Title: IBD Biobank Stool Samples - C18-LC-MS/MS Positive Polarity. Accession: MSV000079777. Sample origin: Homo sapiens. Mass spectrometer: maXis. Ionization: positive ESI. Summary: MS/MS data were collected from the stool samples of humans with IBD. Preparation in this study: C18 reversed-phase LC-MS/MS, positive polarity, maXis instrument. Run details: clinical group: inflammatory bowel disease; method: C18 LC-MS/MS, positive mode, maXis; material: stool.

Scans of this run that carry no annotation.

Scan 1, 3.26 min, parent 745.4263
(121.065 13)
(153.053 13)
(189.053 11)
(296.196 12)
(328.166 37)
(343.166 35)
(344.162 13)
(355.114 41)
(453.253 22)
(468.250 15)
(580.203 12)
(620.344 16)
(621.370 14)
(745.426 100)

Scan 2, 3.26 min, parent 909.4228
(103.053 7)
(201.123 8)
(316.169 8)
(351.094 7)
(356.132 9)
(369.170 7)
(441.185 7)
(467.225 9)
(541.037 7)
(595.355 8)
(644.262 13)
(687.241 8)
(907.408 15)
(909.419 100)

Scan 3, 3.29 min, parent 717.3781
(120.081 21)
(187.072 17)
(201.123 9)
(215.139 100)
(216.141 11)
(217.081 9)
(286.180 10)
(300.158 17)
(301.159 11)
(302.181 9)
(325.101 8)
(368.216 10)
(369.175 14)
(647.329 8)

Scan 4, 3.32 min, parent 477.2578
(120.078 11)
(184.073 13)
(206.070 12)
(222.092 14)
(284.200 15)
(285.196 25)
(310.183 11)
(345.217 57)
(346.219 15)
(380.332 40)
(381.334 15)
(382.346 100)
(383.355 23)
(398.339 12)

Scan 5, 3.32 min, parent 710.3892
(180.102 18)
(293.130 20)
(299.136 11)
(399.192 13)
(458.205 18)
(459.209 15)
(460.217 12)
(512.276 19)
(524.277 15)
(585.302 41)
(586.304 18)
(708.373 32)
(708.414 25)
(710.389 100)

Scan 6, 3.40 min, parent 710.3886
(180.102 18)
(331.166 11)
(343.163 70)
(344.162 23)
(387.169 13)
(456.247 12)
(457.250 12)
(461.227 20)
(468.252 23)
(585.307 100)
(585.393 17)
(586.311 38)
(708.382 23)
(710.389 16)

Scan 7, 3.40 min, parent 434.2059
(130.065 34)
(144.043 100)
(162.125 27)
(164.070 55)
(166.084 41)
(207.112 46)
(208.114 25)
(249.102 23)
(250.102 22)
(291.112 31)
(309.121 68)
(414.334 36)
(415.334 25)
(432.345 58)

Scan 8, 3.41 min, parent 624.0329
(393.969 4)
(455.986 3)
(475.993 4)
(477.988 6)
(540.005 14)
(558.015 4)
(622.028 100)

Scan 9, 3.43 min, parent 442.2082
(126.093 68)
(127.090 51)
(137.060 100)
(145.026 70)
(168.101 37)
(177.053 64)
(204.076 38)
(247.120 39)
(308.067 77)
(309.073 38)
(343.169 96)
(344.170 41)
(351.085 78)
(422.157 41)

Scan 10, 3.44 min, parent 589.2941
(297.120 40)
(298.123 7)
(299.135 28)
(346.189 9)
(404.189 8)
(406.211 11)
(421.230 8)
(462.197 9)
(463.202 11)
(464.211 100)
(465.215 40)
(466.227 62)
(467.232 13)
(589.295 19)

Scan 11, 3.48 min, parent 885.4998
(130.064 5)
(148.071 6)
(180.096 5)
(343.161 5)
(468.246 13)
(469.249 6)
(470.244 6)
(593.331 5)
(635.333 5)
(760.421 14)
(761.419 12)
(762.420 5)
(883.484 12)
(885.501 100)

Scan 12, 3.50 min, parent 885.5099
(151.050 4)
(293.145 4)
(343.166 13)
(467.233 4)
(468.255 6)
(469.246 5)
(561.296 4)
(687.387 4)
(758.410 5)
(759.404 4)
(760.424 17)
(761.425 15)
(883.486 16)
(885.509 100)

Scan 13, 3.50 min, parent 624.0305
(393.970 3)
(477.988 5)
(540.005 12)
(558.016 4)
(622.029 100)

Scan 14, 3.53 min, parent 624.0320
(393.969 3)
(455.986 3)
(475.993 3)
(477.988 6)
(540.005 13)
(558.015 4)
(622.029 100)

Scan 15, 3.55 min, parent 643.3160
(126.089 18)
(150.090 35)
(180.102 27)
(210.112 24)
(275.177 49)
(303.169 39)
(335.139 27)
(375.135 57)
(376.137 26)
(377.127 16)
(500.220 100)
(501.223 31)
(502.222 23)
(643.315 23)

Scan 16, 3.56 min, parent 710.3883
(295.142 13)
(343.165 72)
(343.231 12)
(344.162 20)
(456.243 22)
(461.233 17)
(466.243 13)
(468.246 31)
(585.302 100)
(586.311 27)
(587.316 15)
(593.331 13)
(707.445 13)
(710.391 23)

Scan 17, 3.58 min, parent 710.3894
(136.074 23)
(164.072 25)
(180.098 31)
(343.167 84)
(344.166 54)
(367.160 24)
(386.186 23)
(458.204 32)
(468.246 38)
(469.247 53)
(585.304 100)
(586.306 47)
(595.344 25)
(710.388 55)

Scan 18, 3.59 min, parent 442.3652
(108.094 6)
(126.091 9)
(135.118 7)
(145.029 17)
(164.191 6)
(173.092 10)
(177.054 24)
(235.119 6)
(308.070 7)
(317.147 7)
(344.164 7)
(351.085 7)
(439.189 9)
(442.366 100)

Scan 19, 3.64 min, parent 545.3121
(139.075 20)
(253.128 16)
(404.194 32)
(406.214 20)
(418.210 25)
(419.217 43)
(420.228 100)
(421.230 67)
(422.241 54)
(423.242 19)
(543.296 26)
(543.302 19)
(543.324 41)
(545.315 98)

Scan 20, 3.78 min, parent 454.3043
(126.091 9)
(144.081 5)
(150.126 9)
(166.082 6)
(180.103 5)
(213.138 5)
(271.143 6)
(278.142 6)
(303.174 6)
(326.122 6)
(328.211 13)
(329.222 100)
(330.227 25)
(454.304 61)

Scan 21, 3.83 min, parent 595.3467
(166.086 16)
(180.101 44)
(299.137 17)
(301.103 18)
(301.156 23)
(303.162 26)
(345.182 55)
(408.232 17)
(470.188 15)
(470.264 100)
(471.264 20)
(552.282 15)
(593.328 19)
(595.352 32)

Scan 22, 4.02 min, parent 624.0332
(475.992 3)
(477.988 6)
(540.005 12)
(558.015 5)
(622.029 100)

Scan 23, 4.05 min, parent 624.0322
(393.971 4)
(475.994 3)
(477.988 5)
(540.005 13)
(558.015 5)
(622.029 100)

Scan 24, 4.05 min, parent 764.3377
(221.130 11)
(225.067 20)
(241.097 15)
(249.123 12)
(251.083 36)
(269.092 100)
(270.095 23)
(399.140 12)
(416.158 13)
(417.160 11)
(447.151 10)
(500.190 13)
(501.190 10)
(648.260 10)

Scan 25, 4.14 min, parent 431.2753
(126.097 8)
(137.046 13)
(145.100 13)
(151.026 8)
(162.056 8)
(168.098 8)
(173.133 12)
(252.178 8)
(315.053 12)
(318.770 8)
(335.188 8)
(356.264 9)
(379.320 8)
(431.275 100)

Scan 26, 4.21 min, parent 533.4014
(107.085 6)
(159.129 6)
(175.117 19)
(177.050 6)
(248.079 7)
(320.341 6)
(322.158 6)
(457.365 6)
(473.325 6)
(499.370 7)
(531.257 11)
(531.331 12)
(531.363 18)
(533.404 100)

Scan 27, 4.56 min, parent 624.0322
(477.988 5)
(540.005 10)
(558.016 4)
(622.029 100)

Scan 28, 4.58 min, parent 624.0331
(393.969 4)
(455.985 3)
(477.987 6)
(540.004 13)
(558.015 5)
(622.029 100)

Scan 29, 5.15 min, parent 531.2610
(103.052 10)
(111.041 9)
(117.069 7)
(118.084 10)
(119.083 100)
(120.087 15)
(133.061 18)
(135.078 10)
(157.097 11)
(263.123 13)
(264.125 8)
(416.202 9)
(437.182 8)
(471.152 8)

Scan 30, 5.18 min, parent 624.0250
(475.988 4)
(477.985 5)
(539.999 12)
(558.010 5)
(622.023 100)
